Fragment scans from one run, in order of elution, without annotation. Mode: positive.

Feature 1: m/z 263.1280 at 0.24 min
(121.1004) 30 | (133.1004) 25 | (147.1161) 23
(175.1111) 28 | (189.0901) 39 | (189.1263) 34
(189.1626) 35 | (199.1115) 23 | (203.0693) 38
(203.1057) 100 | (203.1421) 50 | (203.1788) 29
(217.0850) 30 | (217.1213) 81 | (217.1578) 32
(231.1010) 31 | (231.1368) 25 | (245.0790) 36
(245.1157) 83 | (245.1521) 66 | (245.1887) 27
(245.2261) 31

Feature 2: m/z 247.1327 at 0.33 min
(131.0849) 4 | (145.1006) 6 | (159.0798) 5
(159.1158) 6 | (173.0952) 7 | (173.1314) 8
(187.0742) 9 | (187.1108) 12 | (187.1472) 16
(201.0900) 9 | (201.1264) 13 | (201.1626) 7
(205.0852) 4 | (205.1214) 5 | (215.1061) 6
(215.1418) 4 | (219.0990) 7 | (219.1358) 7
(229.0843) 11 | (229.1211) 17 | (229.1567) 8
(247.1299) 100

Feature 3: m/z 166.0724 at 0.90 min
(124.0469) 1 | (138.0543) 2 | (148.0755) 1
(166.0718) 100

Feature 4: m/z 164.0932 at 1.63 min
(136.0756) 1 | (140.0615) 1 | (146.0593) 1
(164.0922) 100

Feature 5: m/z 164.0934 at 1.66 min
(163.0540) 3 | (164.0728) 14 | (164.0928) 100
(164.1059) 15

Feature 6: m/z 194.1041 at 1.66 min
(81.0331) 1 | (91.0537) 1 | (105.0332) 1
(166.0856) 2 | (166.1219) 1 | (176.0694) 1
(176.1071) 1 | (194.1031) 100

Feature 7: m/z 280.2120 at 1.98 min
(128.1066) 2 | (146.1171) 1 | (186.1483) 2
(204.1589) 33 | (262.2007) 14 | (280.2128) 100

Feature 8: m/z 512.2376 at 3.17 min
(65.0757) 10 | (82.0241) 8 | (91.9061) 9
(102.1272) 100 | (112.0759) 16 | (112.8667) 9
(118.1116) 9 | (130.1444) 9 | (185.0265) 9
(186.0752) 9 | (188.0573) 9 | (262.7428) 10
(270.3166) 10 | (362.8672) 10 | (434.1838) 9
(437.2213) 15 | (456.9648) 11

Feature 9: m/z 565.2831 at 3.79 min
(565.2810) 100

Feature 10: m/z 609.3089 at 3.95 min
(609.3069) 100 | (609.3918) 3

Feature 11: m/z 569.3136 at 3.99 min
(569.3121) 100

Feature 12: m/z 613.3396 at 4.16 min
(193.0645) 1 | (613.3378) 100

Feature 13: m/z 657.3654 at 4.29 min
(193.0647) 1 | (657.3637) 100

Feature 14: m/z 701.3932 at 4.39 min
(701.3900) 100

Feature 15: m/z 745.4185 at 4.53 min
(405.1609) 1 | (745.4155) 100

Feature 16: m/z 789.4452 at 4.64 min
(789.4418) 100 | (789.5648) 4 | (789.6227) 3

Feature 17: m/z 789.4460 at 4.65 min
(789.4412) 100 | (789.5633) 3 | (789.6221) 3

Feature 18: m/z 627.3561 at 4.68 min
(453.1971) 1 | (627.3520) 100

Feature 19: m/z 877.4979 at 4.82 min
(877.4932) 100 | (877.6373) 4 | (877.7059) 4

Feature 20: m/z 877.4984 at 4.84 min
(877.4929) 100 | (877.7056) 3

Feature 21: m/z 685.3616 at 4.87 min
(685.3584) 100

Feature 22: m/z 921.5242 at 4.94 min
(921.5203) 100 | (921.6753) 4 | (921.7491) 4

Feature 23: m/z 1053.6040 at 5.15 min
(1053.5975) 100 | (1053.7905) 4 | (1053.8750) 4

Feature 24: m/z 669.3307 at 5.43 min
(669.3274) 100

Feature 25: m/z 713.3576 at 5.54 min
(713.3534) 100

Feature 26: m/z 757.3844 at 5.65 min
(757.3766) 100

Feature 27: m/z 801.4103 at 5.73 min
(801.4038) 100

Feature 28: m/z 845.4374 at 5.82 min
(845.4265) 100

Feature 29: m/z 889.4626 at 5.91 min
(75.9794) 1 | (97.0618) 1 | (100.9530) 1
(111.9311) 1 | (113.0672) 1 | (121.1202) 1
(133.0856) 1 | (160.9742) 1 | (185.0245) 1
(197.8310) 1 | (206.7975) 2 | (300.2753) 1
(321.1207) 2 | (365.1475) 2 | (373.1001) 1
(409.1702) 2 | (435.1463) 1 | (491.9204) 1
(771.1750) 1 | (835.0872) 1 | (858.0303) 1
(889.4495) 100

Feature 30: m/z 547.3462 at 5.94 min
(547.3434) 100

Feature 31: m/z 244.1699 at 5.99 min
(199.1110) 1 | (201.1270) 2 | (244.1689) 100

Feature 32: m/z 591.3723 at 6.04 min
(591.3694) 100

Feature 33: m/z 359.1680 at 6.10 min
(359.1671) 100 | (359.2034) 60

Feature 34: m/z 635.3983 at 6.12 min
(389.0932) 1 | (635.3951) 100

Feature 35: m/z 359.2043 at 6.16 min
(359.1673) 13 | (359.2029) 100

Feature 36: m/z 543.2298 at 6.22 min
(353.0752) 3 | (371.0813) 14 | (372.0865) 3
(389.0924) 75 | (390.0954) 14 | (407.1027) 5
(412.1089) 3 | (543.2242) 100

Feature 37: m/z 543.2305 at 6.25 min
(353.0704) 1 | (371.0806) 5 | (371.1194) 1
(389.0925) 28 | (389.1288) 1 | (390.0950) 2
(407.1028) 2 | (412.1078) 1 | (487.1650) 1
(543.2249) 100

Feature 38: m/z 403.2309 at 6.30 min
(403.1934) 15 | (403.2309) 100

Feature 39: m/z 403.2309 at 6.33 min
(403.1923) 19 | (403.2314) 100

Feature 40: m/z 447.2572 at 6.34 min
(447.2151) 22 | (447.2523) 100 | (447.2934) 45

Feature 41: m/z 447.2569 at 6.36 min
(312.1360) 100

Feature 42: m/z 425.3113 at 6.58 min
(59.0488) 33 | (84.0800) 42 | (117.0897) 61
(130.0850) 44 | (180.1011) 37 | (206.1163) 38
(286.1179) 31 | (300.1335) 100 | (379.2367) 36
(387.1123) 30 | (393.1404) 33

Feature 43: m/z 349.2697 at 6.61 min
(160.1325) 100 | (216.1585) 83 | (349.2683) 18

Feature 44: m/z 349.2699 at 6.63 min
(160.1327) 100 | (216.1588) 82 | (349.2698) 20

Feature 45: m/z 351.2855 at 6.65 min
(64.0171) 10 | (94.0434) 9 | (98.9459) 9
(103.0399) 9 | (139.9448) 11 | (160.1327) 52
(166.1042) 10 | (193.1585) 9 | (217.9665) 11
(218.1739) 59 | (280.9015) 12 | (307.0970) 25
(308.0672) 21 | (312.9218) 11 | (317.8292) 12
(319.1640) 44 | (320.3691) 11 | (323.0899) 100
(336.0618) 34

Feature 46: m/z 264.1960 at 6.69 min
(263.0868) 52 | (263.8834) 25 | (263.9990) 17
(264.0814) 100 | (264.1063) 25 | (264.1592) 10
(264.1717) 5 | (264.1934) 18

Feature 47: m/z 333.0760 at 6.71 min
(109.8815) 1 | (130.0867) 1 | (176.1064) 1
(207.1117) 2 | (208.1196) 5 | (209.1228) 2
(241.1437) 1 | (242.1464) 1 | (301.1548) 1
(315.1695) 4 | (333.0739) 100

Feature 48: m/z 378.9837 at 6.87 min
(72.8869) 8 | (102.1183) 6 | (102.8717) 6
(108.9798) 7 | (114.0584) 7 | (115.0755) 11
(141.9199) 6 | (146.1832) 8 | (160.1335) 12
(192.1335) 11 | (235.1098) 11 | (246.1711) 13
(263.8834) 100 | (347.1633) 11 | (347.2019) 8
(361.2183) 12 | (367.1985) 7

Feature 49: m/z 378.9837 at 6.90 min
(263.8830) 100

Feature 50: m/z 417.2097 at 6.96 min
(417.1991) 100 | (417.2534) 100

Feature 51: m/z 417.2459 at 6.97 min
(417.1982) 86 | (417.2532) 100

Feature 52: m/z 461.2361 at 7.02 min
(460.2913) 1 | (461.2226) 100 | (461.2712) 40

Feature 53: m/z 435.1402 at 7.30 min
(64.9151) 13 | (84.0805) 22 | (97.9211) 15
(133.8873) 13 | (141.0663) 27 | (144.1020) 33
(188.1278) 33 | (216.1582) 77 | (229.1968) 15
(246.1689) 87 | (274.1534) 16 | (274.2002) 39
(310.1246) 14 | (350.9046) 13 | (389.1076) 15
(403.1837) 25 | (407.1144) 60 | (412.1220) 100
(417.2342) 30 | (430.1308) 59 | (431.9969) 24

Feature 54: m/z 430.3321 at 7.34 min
(430.0623) 6 | (430.3298) 100

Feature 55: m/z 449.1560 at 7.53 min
(99.0437) 6 | (255.1589) 4 | (292.1179) 12
(324.1452) 4 | (365.0863) 3 | (383.0959) 14
(385.1153) 4 | (403.1225) 24 | (408.1250) 12
(421.1328) 100 | (426.1384) 96 | (444.1491) 72
(449.1516) 7

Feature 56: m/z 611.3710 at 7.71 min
(359.1953) 8 | (360.1985) 19 | (361.2012) 15
(484.2792) 9 | (485.2822) 45 | (486.2854) 100
(611.3718) 33

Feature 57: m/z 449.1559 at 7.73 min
(142.0855) 17 | (143.0891) 6 | (182.1169) 5
(324.1994) 5 | (383.0955) 6 | (385.1123) 3
(403.1221) 18 | (408.1246) 12 | (421.1325) 77
(426.1378) 100 | (431.2517) 4 | (431.9979) 3
(444.1483) 89 | (449.1527) 6

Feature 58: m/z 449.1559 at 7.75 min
(101.0592) 3 | (142.0859) 6 | (150.0763) 3
(194.1174) 8 | (283.2031) 3 | (324.1566) 22
(383.0933) 5 | (403.1211) 20 | (408.1237) 15
(411.2329) 9 | (421.1327) 85 | (426.1383) 100
(431.2518) 10 | (444.1484) 82

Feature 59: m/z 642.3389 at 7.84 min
(195.1366) 3 | (399.2248) 5 | (413.2061) 3
(443.2155) 100 | (457.2304) 3 | (485.2257) 25
(517.2489) 9 | (568.2991) 23 | (610.3113) 6
(642.3359) 33

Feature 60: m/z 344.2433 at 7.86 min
(67.0537) 7 | (99.0435) 90 | (109.1007) 100
(127.1112) 90 | (145.0486) 7 | (158.1162) 8
(159.0641) 9 | (226.2150) 10 | (285.1687) 35

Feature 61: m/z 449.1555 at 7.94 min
(383.0961) 11 | (403.1218) 26 | (408.1271) 6
(421.1327) 100 | (426.1380) 49 | (444.1485) 40
(449.1534) 4

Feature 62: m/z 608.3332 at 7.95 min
(126.0915) 3 | (260.1287) 6 | (284.1276) 13
(298.1442) 5 | (302.1362) 10 | (308.1272) 6
(326.1376) 42 | (340.1537) 12 | (358.1638) 100
(409.2110) 44 | (451.2213) 31 | (465.2356) 5
(483.2474) 36 | (534.2941) 9

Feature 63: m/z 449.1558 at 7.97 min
(238.1219) 7 | (383.0965) 10 | (403.1221) 27
(408.1257) 6 | (421.1329) 100 | (426.1380) 47
(444.1486) 35

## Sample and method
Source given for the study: environmental samples
Mass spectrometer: LTQ Orbitrap Elite
Material: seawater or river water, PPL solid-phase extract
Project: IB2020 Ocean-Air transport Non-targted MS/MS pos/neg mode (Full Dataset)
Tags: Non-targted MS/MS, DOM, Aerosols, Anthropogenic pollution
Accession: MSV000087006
